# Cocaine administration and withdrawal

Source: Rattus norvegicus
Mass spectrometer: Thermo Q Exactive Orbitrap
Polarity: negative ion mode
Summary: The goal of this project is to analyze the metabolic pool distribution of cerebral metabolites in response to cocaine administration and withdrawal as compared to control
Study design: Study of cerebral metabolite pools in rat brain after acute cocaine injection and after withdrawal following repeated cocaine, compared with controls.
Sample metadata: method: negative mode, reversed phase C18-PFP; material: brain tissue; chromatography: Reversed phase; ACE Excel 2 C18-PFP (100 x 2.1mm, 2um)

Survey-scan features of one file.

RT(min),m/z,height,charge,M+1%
0.55,233.0,1.1e5,1,12
0.56,185.0,4.9e4,1,5
0.58,259.0,2.4e5,-,-
0.58,133.0,1.3e5,1,6
0.58,145.0,8.6e5,-,-
0.58,292.9,5.4e5,1,1
0.58,117.0,2.9e5,1,5
0.58,356.9,2.9e5,1,6
0.58,101.0,2.3e5,-,-
0.58,171.0,2.1e5,1,6
0.58,269.0,1.9e5,1,3
0.58,147.1,1.8e5,-,-
0.58,390.7,1.8e5,-,-
0.58,454.7,1.5e5,1,11
0.58,366.9,1.4e5,-,-
0.58,243.0,9.9e4,-,-
0.58,488.6,5.5e4,-,-
0.58,386.9,4.4e4,1,14
0.58,282.0,4.2e4,-,-
0.59,96.9,9.0e5,-,-
0.59,397.9,2.8e5,-,-
0.59,399.1,1.5e5,1,17
0.59,495.7,1.4e5,1,29
0.59,174.1,5.7e4,-,-
0.59,131.0,4.8e4,-,-
0.59,175.1,4.7e4,-,-
0.59,472.0,4.3e4,1,11
0.60,300.1,3.8e5,1,10
0.60,238.0,2.0e5,1,4
0.60,336.0,8.5e4,-,-
0.60,430.9,8.2e4,-,-
0.60,573.8,6.0e4,-,-
0.60,188.2,5.3e4,1,22
0.60,812.7,5.0e4,1,53
0.60,574.7,4.6e4,-,-
0.60,714.7,4.3e4,1,57
0.60,157.0,1.6e5,1,12
0.60,280.1,1.5e5,-,-
0.60,421.0,1.2e5,1,16
0.60,518.9,1.0e5,1,19
0.60,842.9,6.7e4,1,53
0.60,378.0,4.8e4,-,-
0.60,659.9,4.7e4,1,48
0.61,333.1,2.4e6,1,10
0.61,146.1,9.6e5,-,-
0.61,244.0,8.7e5,-,-
0.61,140.0,4.9e5,1,4
0.61,258.0,3.7e5,-,-
0.61,323.1,1.5e5,-,-
0.61,469.8,1.5e5,1,15
0.61,426.9,1.0e5,1,15
0.61,464.1,1.0e5,-,-
0.61,281.0,9.0e4,-,-
0.61,565.1,8.7e4,-,-
0.61,561.9,7.8e4,-,-
0.61,604.9,7.3e4,-,-
0.61,656.7,7.0e4,1,26
0.61,287.1,6.3e4,-,-
0.61,506.0,5.6e4,-,-
0.61,440.9,5.1e4,-,-
0.61,102.0,4.5e4,-,-
0.61,581.8,4.3e4,1,41
0.61,646.9,4.3e4,-,-
0.62,218.0,2.9e5,1,9
0.62,329.0,1.2e5,-,-
0.62,358.9,9.8e4,-,-
0.62,220.1,8.6e4,-,-
0.62,548.0,7.2e4,1,23
0.62,515.9,6.9e4,1,26
0.62,361.0,6.5e4,-,-
0.62,836.0,6.0e4,-,-
0.62,793.9,5.5e4,-,-
0.62,193.1,5.3e4,-,-
0.62,365.0,5.3e4,-,-
0.62,154.0,5.2e4,-,-
0.62,542.1,4.7e4,-,-
0.62,840.1,4.3e4,-,-
0.62,352.9,4.2e4,-,-
0.62,195.0,2.3e6,1,8
0.62,165.1,2.1e5,-,-
0.62,391.0,1.7e5,-,-
0.62,302.2,6.8e4,1,29
0.63,135.0,1.4e5,-,-
0.63,307.1,4.2e4,-,-
0.64,606.0,1.4e5,1,36
0.64,628.1,5.5e4,1,51
0.64,271.0,4.4e4,-,-
0.64,643.9,4.2e4,-,-
0.64,124.0,6.1e5,1,7
0.64,245.0,1.7e5,-,-
0.64,236.1,1.1e5,-,-
0.64,131.0,9.9e4,-,-
0.64,104.1,7.1e4,-,-
0.64,313.9,6.7e4,-,-
0.64,224.1,6.1e4,-,-
0.64,208.0,5.7e4,-,-
0.64,377.1,4.9e4,-,-
0.64,292.1,4.5e4,-,-
0.64,467.0,4.5e4,-,-
0.64,382.9,4.2e4,-,-
0.64,183.0,4.2e4,-,-
0.64,472.7,4.2e4,-,-
0.65,214.1,1.1e6,1,8
0.65,145.0,5.9e5,-,-
0.65,88.1,7.4e4,-,-
0.65,311.1,6.6e4,1,31
0.65,228.9,5.7e4,-,-
0.65,351.9,5.3e4,-,-
0.65,282.9,4.9e4,-,-
0.65,291.2,4.2e4,-,-
0.66,393.9,1.4e5,1,33
0.66,401.0,1.1e5,-,-
0.66,304.0,7.6e4,-,-
0.66,317.4,6.3e4,-,-
0.66,402.0,5.8e4,-,-
0.66,252.1,4.3e4,-,-
0.66,310.1,4.1e4,-,-
0.66,415.8,4.1e4,-,-
0.66,325.0,2.4e5,1,20
0.66,118.0,2.0e5,-,-
0.66,332.2,1.9e5,-,-
0.66,298.1,1.5e5,-,-
0.66,101.0,1.3e5,-,-
0.66,318.1,1.3e5,1,20
0.66,435.8,1.1e5,1,31
0.66,305.1,9.7e4,-,-
0.66,286.1,9.2e4,-,-
0.66,117.0,8.7e4,-,-
0.66,92.1,6.2e4,-,-
0.66,268.0,5.4e4,-,-
0.66,442.0,5.4e4,-,-
0.66,93.0,5.1e4,-,-
0.66,201.0,4.6e4,-,-
0.67,179.0,2.5e6,1,7
0.67,186.0,8.4e5,1,11
0.67,366.1,5.1e5,1,17
0.67,185.1,4.0e5,-,-
0.67,89.0,3.2e5,1,11
0.67,119.1,2.6e5,-,-
0.67,161.0,2.4e5,-,-
0.67,184.2,1.1e5,-,-
0.67,404.0,1.1e5,1,27
0.67,113.0,1.1e5,-,-
0.67,372.2,1.0e5,-,-
0.67,397.0,9.8e4,-,-
0.67,143.1,8.2e4,-,-
0.67,232.1,6.6e4,-,-
0.67,261.0,6.1e4,-,-
0.67,262.9,6.0e4,-,-
0.67,388.0,6.0e4,-,-
0.67,279.0,5.6e4,-,-
0.67,222.1,5.4e4,-,-
0.67,403.0,4.7e4,-,-
0.67,149.1,4.5e4,-,-
0.67,380.9,4.4e4,-,-
0.67,270.0,4.3e4,-,-
0.68,344.0,4.5e5,1,15
0.68,359.0,3.5e5,1,20
0.68,351.1,2.2e5,-,-
0.68,87.0,1.9e5,-,-
0.68,365.0,1.1e5,-,-
0.68,225.0,5.7e4,-,-
0.68,389.0,4.3e4,-,-
0.68,411.1,4.1e4,-,-
0.68,164.1,3.1e5,-,-
0.68,308.0,1.9e5,1,16
0.68,376.1,1.5e5,-,-
0.68,315.1,1.2e5,1,26
0.68,347.0,1.1e5,1,21
0.68,354.1,8.3e4,-,-
0.68,350.3,6.7e4,-,-
0.68,353.2,6.3e4,-,-
0.69,128.0,3.5e5,1,8
0.69,385.0,1.4e5,1,19
0.69,349.1,1.2e5,-,-
0.69,267.0,9.1e4,-,-
0.69,250.9,4.7e4,-,-
0.70,173.1,2.2e5,-,-
0.70,357.1,2.1e5,1,20
0.70,373.0,2.1e5,1,32
0.70,540.7,8.6e4,-,-
0.70,708.6,4.8e4,-,-
0.70,708.2,4.1e4,-,-
0.70,167.0,4.6e6,1,7
0.70,335.0,2.0e6,1,12
0.70,692.8,5.3e4,-,-
0.70,714.7,4.8e4,1,29
0.70,546.9,4.5e4,-,-
0.71,135.0,5.3e5,1,4
0.71,676.5,5.9e4,-,-
0.71,321.9,4.3e4,-,-
0.72,91.0,2.2e6,1,4
0.72,509.0,3.3e5,1,21
0.72,154.1,3.0e5,1,10
0.72,183.0,5.7e4,-,-
0.72,341.0,4.2e5,1,14
0.72,683.0,1.2e5,1,21
0.72,515.1,1.1e5,1,22
0.72,496.0,9.2e4,1,20
0.73,114.0,3.0e5,1,9
